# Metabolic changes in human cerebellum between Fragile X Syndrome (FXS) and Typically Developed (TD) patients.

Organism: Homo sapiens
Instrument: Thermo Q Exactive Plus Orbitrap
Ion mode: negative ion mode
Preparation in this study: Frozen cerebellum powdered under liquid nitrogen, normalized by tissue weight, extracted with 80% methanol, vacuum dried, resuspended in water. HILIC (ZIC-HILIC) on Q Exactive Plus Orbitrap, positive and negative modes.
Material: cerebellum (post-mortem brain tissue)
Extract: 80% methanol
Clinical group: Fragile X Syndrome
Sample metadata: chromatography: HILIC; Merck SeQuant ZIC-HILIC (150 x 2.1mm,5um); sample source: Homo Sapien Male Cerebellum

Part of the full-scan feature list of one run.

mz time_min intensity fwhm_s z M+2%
157.051 2.45 1.3e5 13 - -
159.067 2.45 1.3e5 6 - -
162.066 2.45 9.9e4 10 - -
940.501 2.45 7.9e4 7 2 -
170.996 2.45 6.7e4 25 - -
880.463 2.45 3.9e4 6 - -
714.353 2.45 3.6e4 9 3 -
230.104 2.45 3.5e4 3 - -
239.105 2.45 3.5e4 4 - -
243.100 2.45 3.2e4 3 - -
140.071 2.45 3.1e4 53 - -
850.469 2.45 3.0e4 10 2 -
103.557 2.45 2.9e4 7 - -
255.100 2.45 2.8e4 7 - -
91.930 2.45 2.7e4 40 - -
241.119 2.45 2.3e4 7 - -
230.068 2.45 2.2e4 3 - -
156.066 2.45 2.2e4 13 - -
170.081 2.45 2.2e4 34 - -
553.189 2.45 2.0e4 7 - -
257.116 2.45 2.0e4 6 - -
588.286 2.45 1.8e4 7 - -
240.089 2.45 1.8e4 4 - -
121.028 2.48 1.8e5 41 - -
213.963 2.48 1.0e5 9 - -
227.140 2.48 3.9e4 6 - -
723.696 2.48 3.9e4 7 3 -
158.892 2.48 2.9e4 19 - -
203.001 2.48 2.6e4 9 - -
126.994 2.50 2.0e4 7 - -
137.023 2.50 1.8e4 9 - -
113.023 2.50 1.7e4 13 - -
398.971 2.51 2.2e4 11 1 -
134.035 2.53 1.3e5 13 - -
90.922 2.53 1.1e5 135 - -
299.046 2.53 4.2e4 17 - -
161.893 2.53 3.3e4 40 - -
490.177 2.53 3.2e4 13 - -
269.024 2.53 2.6e4 19 - -
143.034 2.53 2.4e4 6 - -
107.049 2.53 2.3e4 15 - -
124.000 2.53 2.2e4 13 - -
133.040 2.53 2.1e4 6 - -
152.071 2.53 2.0e4 7 - -
153.991 2.53 1.8e4 9 - -
99.044 2.53 1.8e4 13 - -
82.028 2.55 1.7e5 7 - -
82.040 2.55 1.3e5 23 - -
111.055 2.55 7.1e4 6 - -
172.991 2.55 6.2e4 9 - -
172.062 2.55 5.6e4 6 - -
146.071 2.55 4.9e4 6 - -
128.034 2.55 4.3e4 47 - -
76.003 2.55 4.1e4 6 - -
164.895 2.55 3.4e4 12 - -
234.872 2.55 3.1e4 12 - -
213.149 2.55 2.4e4 15 - -
168.102 2.55 2.3e4 23 - -
207.138 2.55 2.3e4 10 - -
116.034 2.55 2.2e4 9 - -
166.914 2.58 2.5e4 21 - -
150.001 2.58 1.9e4 13 - -
134.006 2.60 4.0e4 9 - -
184.097 2.60 2.0e4 12 - -
100.984 2.63 1.4e5 116 - -
87.044 2.63 1.3e5 47 - -
97.028 2.63 3.3e4 10 - -
118.932 2.63 2.3e4 15 - -
220.887 2.63 1.8e4 6 - -
149.060 2.65 3.2e4 7 - -
169.086 2.65 2.7e4 16 - -
122.966 2.65 2.3e4 19 - -
180.033 2.65 2.2e4 10 - -
199.097 2.65 2.1e4 16 - -
213.089 2.67 1.2e5 6 - -
225.089 2.67 8.5e4 4 - -
96.055 2.67 7.4e4 13 - -
242.105 2.67 4.3e4 3 - -
223.073 2.67 3.7e4 3 - -
224.094 2.67 3.7e4 4 - -
241.084 2.67 3.6e4 3 - -
257.116 2.67 3.1e4 6 - -
227.105 2.67 3.0e4 9 - -
251.105 2.67 2.7e4 7 - -
227.069 2.67 2.4e4 7 - -
269.116 2.67 2.3e4 8 - -
240.089 2.67 2.3e4 4 - -
253.121 2.67 2.2e4 4 - -
130.086 2.67 2.1e4 19 - -
264.100 2.67 2.1e4 4 - -
266.116 2.67 2.0e4 9 - -
244.084 2.67 1.8e4 13 - -
218.969 2.70 2.8e4 21 - -
251.032 2.70 2.4e4 85 - -
93.000 2.70 2.0e4 10 - -
118.040 2.72 2.0e5 13 - -
133.051 2.72 2.0e5 13 - -
107.024 2.72 1.8e5 13 - -
147.067 2.72 1.8e5 13 - -
162.066 2.72 1.7e5 13 - -
198.078 2.72 1.6e5 13 - -
189.077 2.72 1.5e5 12 - -
99.019 2.72 1.5e5 7 - -
108.019 2.72 1.4e5 9 - -
149.046 2.72 1.4e5 12 - -
177.077 2.72 1.3e5 13 - -
172.062 2.72 1.3e5 12 - -
93.008 2.72 1.3e5 12 - -
114.018 2.72 1.3e5 12 - -
121.040 2.72 1.2e5 13 - -
144.056 2.72 1.1e5 13 - -
146.071 2.72 1.1e5 13 - -
187.062 2.72 9.8e4 13 - -
173.046 2.72 9.7e4 13 - -
210.078 2.72 9.4e4 13 - -
190.073 2.72 9.0e4 12 - -
111.019 2.72 9.0e4 12 - -
164.046 2.72 8.8e4 12 - -
160.051 2.72 8.6e4 13 - -
161.082 2.72 8.4e4 12 - -
146.035 2.72 7.9e4 13 - -
228.089 2.72 7.3e4 3 - -
174.078 2.72 7.2e4 10 - -
225.089 2.72 7.1e4 4 - -
201.077 2.72 6.9e4 13 - -
119.024 2.72 6.1e4 12 - -
164.082 2.72 5.7e4 13 - -
188.057 2.72 5.6e4 12 - -
239.105 2.72 4.2e4 9 - -
252.100 2.72 3.2e4 12 - -
226.073 2.72 3.1e4 13 - -
278.116 2.72 2.3e4 7 - -
151.039 2.72 2.1e4 18 - -
231.088 2.72 1.9e4 6 - -
254.104 2.72 1.9e4 7 - -
270.111 2.72 1.8e4 4 - -
222.078 2.72 1.7e4 9 - -
124.050 2.75 2.0e5 13 - -
138.066 2.75 1.8e5 9 - -
110.035 2.75 1.7e5 10 - -
81.044 2.75 1.6e5 9 - -
111.055 2.75 1.6e5 7 - -
95.024 2.75 1.3e5 9 - -
97.039 2.75 1.1e5 7 - -
161.046 2.75 9.1e4 13 - -
108.055 2.75 8.6e4 12 - -
135.055 2.75 6.8e4 12 - -
115.050 2.75 5.7e4 9 - -
255.100 2.75 3.5e4 9 - -
207.139 2.75 2.5e4 12 - -
253.084 2.75 2.1e4 4 - -
234.099 2.75 2.0e4 4 - -
156.066 2.75 1.9e4 12 - -
244.120 2.75 1.8e4 4 - -
226.084 2.75 1.8e4 3 - -
156.920 2.77 1.9e4 9 - -
86.023 2.80 1.5e5 10 - -
150.030 2.80 9.1e4 12 - -
225.089 2.80 6.1e4 4 1 -
230.105 2.80 4.7e4 12 - -
116.034 2.80 4.5e4 9 - -
237.090 2.80 4.2e4 5 - -
243.100 2.80 3.9e4 6 - -
229.084 2.80 3.5e4 4 - -
232.084 2.80 2.7e4 4 - -
259.095 2.80 2.5e4 4 - -
230.068 2.80 2.3e4 9 - -
240.089 2.80 2.3e4 7 - -
221.068 2.80 2.2e4 4 - -
267.100 2.80 2.0e4 6 - -
222.078 2.80 1.9e4 4 - -
258.100 2.80 1.8e4 4 - -
256.095 2.80 1.8e4 4 - -
246.100 2.80 1.7e4 6 - -
256.085 2.80 1.7e4 6 - -
238.870 2.82 2.7e4 23 - -
158.892 2.82 2.1e4 7 - -
220.065 2.85 3.4e4 32 - -
396.146 2.85 2.3e4 209 - -
204.913 2.85 2.3e4 25 - -
164.895 2.87 2.7e4 12 - -
133.065 2.87 2.2e4 12 - -
91.021 2.89 1.9e5 6 - -
97.028 2.89 3.1e4 10 - -
113.060 2.89 2.9e4 63 - -
140.071 2.89 2.4e4 19 - -
204.124 2.89 2.4e4 9 - -
84.008 2.92 2.0e5 53 - -
198.078 2.92 2.0e5 6 - -
86.023 2.92 1.9e5 6 - -
149.046 2.92 1.9e5 6 - -
173.082 2.92 1.9e5 6 - -
125.035 2.92 1.8e5 6 - -
97.039 2.92 1.8e5 6 - -
93.008 2.92 1.7e5 6 - -
137.035 2.92 1.7e5 6 - -
161.046 2.92 1.7e5 6 - -
134.071 2.92 1.6e5 6 - -
144.056 2.92 1.6e5 6 - -
187.062 2.92 1.4e5 6 - -
